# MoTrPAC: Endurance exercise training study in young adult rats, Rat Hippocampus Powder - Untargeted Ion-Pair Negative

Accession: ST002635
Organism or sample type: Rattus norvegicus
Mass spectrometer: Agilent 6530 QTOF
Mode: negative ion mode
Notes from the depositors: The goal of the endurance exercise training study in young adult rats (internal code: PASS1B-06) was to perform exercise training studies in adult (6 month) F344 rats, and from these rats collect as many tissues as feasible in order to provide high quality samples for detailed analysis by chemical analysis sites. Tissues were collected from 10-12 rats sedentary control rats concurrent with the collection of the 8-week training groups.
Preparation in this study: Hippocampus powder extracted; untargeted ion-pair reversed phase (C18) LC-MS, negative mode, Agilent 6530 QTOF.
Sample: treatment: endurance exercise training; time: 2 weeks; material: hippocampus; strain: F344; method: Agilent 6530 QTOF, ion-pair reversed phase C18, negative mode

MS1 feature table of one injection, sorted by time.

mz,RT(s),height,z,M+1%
1109.125,677,1.6e3,1,45
1131.104,677,1.6e3,1,48
1104.150,677,1.5e3,2,93
1149.077,677,1.5e3,-,-
1082.168,678,4.1e3,2,75
1093.659,678,2.9e3,1,42
1127.096,678,2.7e3,1,41
209.004,678,1.1e3,-,-
1118.143,681,1.4e3,-,-
940.625,681,1.4e3,-,-
395.148,681,1.3e3,-,-
1149.981,683,4.6e3,1,26
1065.004,683,4.4e3,1,49
656.830,684,1.7e3,-,-
809.120,688,1.2e3,-,-
830.101,689,1.6e3,-,-
100.934,689,1.6e3,-,-
115.921,690,1.7e3,-,-
966.000,690,1.0e3,-,-
808.118,691,2.6e3,-,-
59.015,691,2.6e3,-,-
910.151,692,1.0e3,-,-
366.265,693,3.4e3,1,25
372.214,693,3.2e3,1,18
402.298,693,2.0e3,-,-
231.944,693,1.6e3,-,-
339.302,693,1.3e3,1,24
399.323,694,3.1e3,-,-
919.024,694,1.2e3,-,-
612.251,695,1.5e3,1,59
316.921,696,2.1e3,-,-
168.990,701,2.9e3,-,-
477.184,701,2.6e3,1,21
259.001,703,1.1e3,-,-
825.297,705,1.2e3,-,-
826.298,706,1.1e3,-,-
486.877,707,1.6e3,-,-
112.986,708,1.5e3,-,-
357.312,708,1.5e3,-,-
511.016,708,1.0e3,-,-
340.305,714,1.3e3,-,-
485.334,714,1.0e3,1,43
339.302,715,3.2e3,-,-
180.990,715,1.6e3,-,-
276.992,716,1.0e3,-,-
100.934,717,1.3e3,-,-
59.015,718,3.2e3,-,-
244.986,718,2.4e3,-,-
343.260,718,1.1e3,-,-
143.991,718,9.8e2,-,-
509.191,719,1.0e3,-,-
911.764,721,2.0e3,-,-
741.809,724,2.0e3,-,-
996.742,724,1.7e3,-,-
571.854,724,1.4e3,-,-
1166.697,724,1.2e3,-,-
401.899,725,1.5e3,-,-
656.831,726,1.8e3,-,-
432.271,728,3.1e3,1,29
1081.718,728,1.6e3,-,-
1141.345,729,2.8e3,1,65
1163.324,729,1.7e3,1,60
357.313,729,1.6e3,-,-
161.914,729,1.4e3,-,-
826.786,730,1.7e3,-,-
551.027,732,1.5e3,-,-
387.026,732,1.3e3,-,-
511.015,733,1.0e3,-,-
469.030,734,2.3e3,-,-
554.011,734,1.3e3,-,-
389.240,734,1.1e3,-,-
547.991,735,1.7e3,-,-
669.010,735,1.6e3,-,-
671.983,735,1.2e3,1,30
430.329,737,1.6e3,-,-
456.995,737,1.5e3,-,-
703.005,737,1.1e3,-,-
468.959,737,9.8e2,-,-
592.954,737,9.7e2,-,-
545.016,738,2.1e3,-,-
422.998,738,2.0e3,-,-
627.019,738,2.0e3,-,-
539.000,738,1.6e3,-,-
587.007,738,1.6e3,1,27
621.004,738,1.6e3,-,-
217.003,738,1.6e3,-,-
507.976,738,1.4e3,-,-
629.994,738,1.4e3,-,-
498.984,738,1.3e3,-,-
662.991,738,1.3e3,-,-
505.001,739,2.2e3,-,-
580.988,739,1.6e3,-,-
381.009,739,1.6e3,-,-
589.978,739,1.3e3,-,-
583.961,739,1.2e3,-,-
427.354,739,1.2e3,-,-
665.964,739,1.1e3,-,-
674.954,739,9.8e2,-,-
463.013,740,3.9e3,1,18
465.987,740,1.9e3,-,-
262.976,740,1.2e3,-,-
744.994,740,1.2e3,-,-
425.972,740,1.1e3,-,-
225.926,742,2.5e3,-,-
887.901,742,9.9e2,2,67
1181.374,747,9.9e2,1,77
414.261,748,2.9e3,-,-
966.001,749,1.1e3,-,-
924.126,749,9.7e2,-,-
990.725,750,1.1e3,-,-
957.970,753,1.4e3,-,-
879.387,755,1.6e3,-,-
820.767,755,1.2e3,-,-
512.269,759,1.6e3,-,-
735.792,759,1.4e3,-,-
484.376,760,1.4e3,-,-
679.037,760,1.0e3,-,-
613.013,760,9.8e2,-,-
953.037,761,1.2e3,-,-
554.007,761,1.1e3,-,-
631.013,763,1.0e3,-,-
905.746,764,1.1e3,-,-
545.022,765,1.4e3,-,-
551.030,766,1.1e3,-,-
705.028,767,1.1e3,-,-
505.009,767,1.1e3,-,-
474.234,769,1.1e3,-,-
623.040,769,9.7e2,-,-
593.023,770,1.2e3,-,-
100.934,770,1.1e3,-,-
667.036,770,1.0e3,-,-
119.035,771,1.4e3,-,-
511.020,771,1.1e3,-,-
701.036,771,9.8e2,-,-
425.338,772,1.5e3,-,-
693.040,772,1.1e3,-,-
707.046,772,1.1e3,-,-
777.053,772,1.0e3,-,-
677.040,773,1.0e3,-,-
431.287,773,9.8e2,-,-
747.043,774,1.1e3,-,-
685.032,774,1.0e3,-,-
507.374,774,9.7e2,-,-
619.036,776,1.1e3,-,-
597.030,777,1.1e3,-,-
595.031,777,1.1e3,-,-
701.042,778,1.4e3,-,-
689.029,778,1.4e3,-,-
669.029,778,1.2e3,-,-
843.022,778,1.1e3,-,-
875.035,778,1.0e3,-,-
567.027,778,9.9e2,-,-
609.039,778,9.7e2,-,-
727.033,779,1.3e3,1,67
763.028,779,1.1e3,-,-
745.035,779,1.1e3,-,-
428.276,780,1.7e3,-,-
558.329,781,2.9e3,1,24
555.353,781,1.4e3,-,-
741.030,782,1.2e3,-,-
597.042,782,1.0e3,-,-
723.034,783,1.2e3,-,-
747.050,783,1.0e3,-,-
661.039,783,1.0e3,-,-
681.063,783,1.0e3,-,-
663.026,784,1.6e3,-,-
731.044,784,1.4e3,-,-
653.045,784,1.4e3,-,-
779.044,784,1.1e3,-,-
895.050,784,1.0e3,-,-
745.022,785,1.1e3,-,-
827.044,785,1.1e3,1,69
591.035,786,1.5e3,-,-
705.029,786,1.4e3,-,-
805.036,786,1.3e3,-,-
843.049,786,1.0e3,-,-
589.029,786,1.0e3,-,-
610.041,786,9.6e2,-,-
401.338,787,1.5e3,-,-
251.096,787,1.4e3,-,-
390.000,787,1.1e3,-,-
561.022,787,1.1e3,-,-
670.038,787,1.1e3,-,-
626.030,787,1.1e3,-,-
897.031,787,1.0e3,-,-
887.037,788,1.5e3,-,-
695.031,789,1.7e3,-,-
677.029,789,1.5e3,-,-
899.039,789,1.2e3,-,-
871.040,789,1.1e3,-,-
511.018,789,1.1e3,-,-
487.020,789,1.0e3,-,-
378.154,790,4.1e3,-,-
627.039,790,1.9e3,-,-
771.048,790,1.6e3,-,-
751.033,790,1.5e3,-,-
579.026,790,1.4e3,-,-
623.035,790,1.3e3,-,-
646.032,790,1.1e3,-,-
573.032,790,1.1e3,-,-
601.022,790,1.1e3,-,-
897.061,790,1.1e3,-,-
356.172,791,3.6e3,-,-
293.176,791,3.1e3,1,22
375.179,791,2.5e3,-,-
803.040,791,1.8e3,-,-
855.044,791,1.4e3,-,-
460.158,791,1.1e3,-,-
599.021,791,1.0e3,-,-
975.053,791,9.7e2,-,-
655.038,792,1.8e3,-,-
597.035,792,1.6e3,-,-
927.039,792,1.2e3,-,-
935.054,792,1.0e3,-,-
861.043,793,1.7e3,-,-
815.040,793,1.4e3,-,-
911.048,793,1.1e3,-,-
895.061,794,1.6e3,-,-
887.051,794,1.6e3,-,-
613.039,794,1.5e3,-,-
607.038,794,1.5e3,-,-
845.043,794,1.5e3,-,-
861.058,794,1.4e3,-,-
585.033,794,1.1e3,-,-
917.053,794,1.1e3,-,-
929.044,794,1.1e3,-,-
955.058,794,1.1e3,-,-
766.050,794,1.0e3,-,-
505.013,794,1.0e3,-,-
749.046,795,2.2e3,-,-
681.037,795,2.1e3,-,-
641.041,795,1.6e3,-,-
631.031,795,1.5e3,-,-
635.032,795,1.4e3,-,-
903.052,795,1.4e3,-,-
881.047,795,1.4e3,-,-
583.032,795,1.3e3,-,-
947.063,795,1.3e3,-,-
909.069,795,1.0e3,-,-
551.030,796,1.7e3,-,-
575.037,796,1.5e3,1,47
752.045,796,1.3e3,-,-
710.038,796,1.2e3,-,-
588.040,796,1.0e3,-,-
814.050,796,1.0e3,-,-
674.033,796,9.7e2,-,-
730.042,796,9.7e2,-,-
621.032,797,2.0e3,-,-
867.054,797,2.0e3,-,-
885.047,797,1.6e3,-,-
563.019,797,1.2e3,-,-
782.042,797,1.2e3,-,-
808.054,797,1.0e3,-,-
683.039,798,2.2e3,-,-
865.049,798,1.9e3,-,-
851.047,798,1.8e3,-,-
567.020,798,1.5e3,-,-
640.036,798,1.3e3,-,-
549.028,798,1.1e3,-,-
543.019,798,1.1e3,-,-
666.030,798,1.1e3,-,-
776.036,798,1.0e3,-,-
955.972,799,2.7e3,-,-
727.041,799,1.9e3,-,-
469.028,799,1.9e3,-,-
593.021,799,1.8e3,-,-
605.024,799,1.7e3,-,-
666.039,799,1.7e3,-,-
699.049,799,1.6e3,-,-
941.048,799,1.5e3,-,-
595.034,799,1.5e3,-,-
617.028,799,1.5e3,-,-
786.046,799,1.3e3,-,-
810.042,799,1.2e3,-,-
706.044,799,1.1e3,-,-
703.040,800,2.4e3,-,-
689.039,800,2.2e3,-,-
713.041,800,2.1e3,-,-
847.050,800,2.0e3,-,-
623.032,800,1.8e3,-,-
611.031,800,1.6e3,1,61
545.024,800,1.4e3,-,-
915.064,800,1.4e3,-,-
792.058,800,1.2e3,-,-
559.021,800,1.1e3,-,-
732.038,800,1.1e3,-,-
515.013,800,1.1e3,-,-
648.022,800,1.1e3,-,-
596.012,800,1.1e3,-,-
115.921,800,1.0e3,-,-
598.023,800,1.0e3,-,-
531.027,800,1.0e3,-,-
657.038,801,2.5e3,-,-
679.041,801,2.3e3,-,-
687.036,801,2.2e3,-,-
613.031,801,2.1e3,-,-
661.033,801,2.1e3,-,-
667.033,801,1.9e3,-,-
472.002,801,1.7e3,-,-
875.049,801,1.7e3,-,-
581.022,801,1.5e3,-,-
744.047,801,1.4e3,-,-
921.060,801,1.3e3,-,-
917.042,801,1.3e3,-,-
549.015,801,1.1e3,-,-
850.045,801,1.1e3,-,-
700.040,801,1.1e3,-,-
535.015,801,1.0e3,-,-
709.037,802,2.7e3,-,-
663.029,802,2.5e3,-,-
831.053,802,2.4e3,-,-
717.038,802,2.2e3,-,-
783.048,802,2.1e3,-,-
777.044,802,1.9e3,-,-
649.029,802,1.9e3,-,-
673.040,802,1.9e3,-,-
627.026,802,1.8e3,1,57
387.026,802,1.7e3,-,-
565.028,802,1.4e3,-,-
933.056,802,1.3e3,-,-
929.060,802,1.2e3,-,-
537.018,802,1.2e3,-,-
554.006,802,1.2e3,-,-
656.047,802,1.2e3,-,-
949.063,802,1.0e3,-,-
979.061,802,1.0e3,-,-
846.045,802,9.9e2,-,-
741.039,803,3.0e3,-,-
615.030,803,2.1e3,-,-
857.055,803,1.8e3,-,-
873.048,803,1.7e3,-,-
919.046,803,1.6e3,-,-
834.048,803,1.5e3,-,-
704.036,803,1.5e3,-,-
714.038,803,1.4e3,-,-
555.015,803,1.4e3,-,-
935.064,803,1.2e3,-,-
618.028,803,1.0e3,-,-
955.070,803,1.0e3,-,-
799.046,804,2.8e3,-,-
743.036,804,2.4e3,-,-
771.050,804,2.2e3,-,-
781.037,804,2.2e3,-,-
659.035,804,2.0e3,-,-
645.030,804,2.0e3,-,-
756.054,804,1.5e3,-,-
804.041,804,1.2e3,-,-
680.036,804,1.1e3,-,-
764.037,804,1.1e3,-,-
963.076,804,1.1e3,-,-
687.029,805,2.7e3,-,-
787.044,805,2.3e3,-,-
691.042,805,2.3e3,-,-
813.045,805,2.0e3,-,-
863.055,805,1.8e3,-,-
637.029,805,1.8e3,-,-
893.057,805,1.6e3,-,-
889.056,805,1.6e3,-,-
734.035,805,1.5e3,-,-
903.049,805,1.5e3,-,-
569.022,805,1.3e3,-,-
854.049,805,1.3e3,-,-
940.005,805,1.2e3,-,-
557.010,805,1.1e3,-,-
888.046,805,1.1e3,-,-
864.047,805,1.0e3,-,-
801.045,806,2.3e3,1,52
849.055,806,2.2e3,-,-
835.048,806,2.1e3,1,75
655.032,806,2.0e3,-,-
897.055,806,1.6e3,-,-
909.055,806,1.5e3,-,-
760.028,806,1.4e3,-,-
947.069,806,1.4e3,1,49
630.031,806,1.1e3,-,-
997.054,806,1.0e3,-,-
575.022,806,1.0e3,-,-
514.284,806,3.9e3,1,35
751.040,806,2.7e3,-,-
837.048,806,2.4e3,-,-
769.039,806,2.0e3,-,-
833.045,806,2.0e3,-,-
653.037,806,1.9e3,-,-
913.060,806,1.4e3,-,-
891.046,806,1.3e3,1,66
915.049,806,1.2e3,-,-
688.022,806,1.2e3,-,-
925.068,806,1.2e3,-,-
449.152,806,1.1e3,-,-
691.035,807,2.3e3,-,-
871.053,807,2.0e3,-,-
859.047,807,2.0e3,1,53
899.061,807,1.6e3,-,-
937.060,807,1.5e3,-,-
672.050,807,1.4e3,-,-
816.055,807,1.3e3,-,-
636.020,807,1.1e3,-,-
844.048,807,1.1e3,-,-
935.046,807,1.0e3,-,-
555.352,808,3.7e3,1,32
